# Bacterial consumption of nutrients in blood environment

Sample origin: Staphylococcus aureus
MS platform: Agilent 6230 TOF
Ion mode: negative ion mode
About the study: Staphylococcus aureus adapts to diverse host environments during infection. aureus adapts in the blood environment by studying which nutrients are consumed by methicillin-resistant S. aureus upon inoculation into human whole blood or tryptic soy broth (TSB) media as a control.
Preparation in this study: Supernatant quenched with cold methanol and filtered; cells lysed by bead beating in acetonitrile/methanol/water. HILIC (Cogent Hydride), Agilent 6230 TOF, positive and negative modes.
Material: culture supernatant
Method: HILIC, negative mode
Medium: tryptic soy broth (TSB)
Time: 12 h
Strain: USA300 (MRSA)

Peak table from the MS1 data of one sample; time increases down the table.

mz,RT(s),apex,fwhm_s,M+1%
740.333,736,2.1e4,7,46
309.132,736,1.6e4,8,27
798.292,736,7.7e3,10,46
410.181,736,5.9e3,11,-
366.152,736,5.5e3,19,-
527.236,737,1.5e4,14,32
693.333,737,1.1e4,8,39
829.385,738,7.6e3,7,45
505.253,738,6.3e3,14,-
380.170,738,5.2e3,7,-
546.278,739,1.2e4,13,30
624.370,739,6.3e3,10,-
164.938,740,1.7e4,9,-
631.329,740,7.2e3,13,54
267.121,740,6.2e3,15,-
645.342,740,5.7e3,12,-
134.890,741,3.1e4,27,13
483.199,741,8.1e3,8,38
762.348,741,7.3e3,9,-
797.281,741,6.3e3,8,-
155.865,741,6.1e3,35,-
543.285,741,5.6e3,6,-
735.296,742,2.7e4,8,39
745.325,742,1.3e4,8,42
915.434,742,7.4e3,8,51
793.256,742,7.0e3,8,46
1021.640,742,6.7e3,16,-
116.927,743,8.1e3,64,-
775.302,743,7.4e3,8,49
524.222,743,6.5e3,8,41
803.284,743,6.4e3,8,41
236.968,743,6.3e3,45,-
937.416,743,6.0e3,8,-
813.307,743,5.3e3,8,-
81.978,744,2.4e4,40,-
197.807,744,8.5e3,18,-
195.810,744,8.2e3,18,-
588.297,744,5.1e3,6,-
255.821,745,2.2e4,17,-
161.841,745,1.4e4,35,-
259.815,745,8.8e3,16,-
83.975,745,8.7e3,36,-
63.983,745,5.7e3,54,-
257.818,746,2.4e4,18,-
309.086,746,2.2e4,11,17
166.832,746,2.1e4,33,16
1080.604,746,1.7e4,6,56
136.862,746,1.6e4,18,-
387.103,746,1.6e4,13,24
163.895,746,1.2e4,37,-
112.937,746,1.0e4,8,-
205.838,746,8.0e3,27,-
1138.565,746,5.3e3,7,76
132.867,747,4.1e4,52,-
158.845,747,3.9e4,33,-
153.868,747,8.1e3,30,-
134.864,748,4.2e4,27,-
207.835,748,7.8e3,25,-
154.911,748,5.6e3,10,-
157.009,750,8.3e3,35,-
310.150,751,1.6e4,8,18
826.404,751,9.4e3,7,45
327.141,752,4.5e4,8,18
502.244,752,3.2e4,8,27
264.146,752,6.9e3,6,-
429.167,752,6.8e3,5,-
521.249,752,6.2e3,5,-
630.345,753,2.8e4,5,34
652.328,753,1.4e4,5,-
771.374,754,1.5e4,5,42
164.945,755,3.6e4,21,-
335.057,755,2.5e4,18,-
155.011,755,2.5e4,40,-
94.924,755,2.3e4,29,-
413.065,755,1.8e4,6,22
357.038,755,1.2e4,20,-
154.915,755,6.7e3,11,-
182.030,755,6.2e3,54,-
592.283,755,6.0e3,7,-
92.927,756,3.1e4,29,-
460.222,756,2.8e4,6,25
132.951,756,1.6e4,47,-
263.096,756,1.6e4,6,-
491.081,756,1.3e4,5,23
232.931,756,9.3e3,12,-
537.172,756,7.9e3,6,-
1021.623,756,7.2e3,19,-
615.188,756,6.8e3,7,-
222.901,756,6.3e3,16,-
353.008,757,7.8e3,21,-
337.052,757,7.1e3,7,-
119.946,758,2.0e4,46,-
129.975,758,7.8e3,19,-
306.929,758,7.5e3,26,-
475.192,758,7.3e3,30,-
126.954,758,6.5e3,23,-
441.052,758,5.1e3,11,-
497.171,759,2.3e4,16,27
531.259,759,7.2e3,5,-
743.330,760,6.9e3,4,-
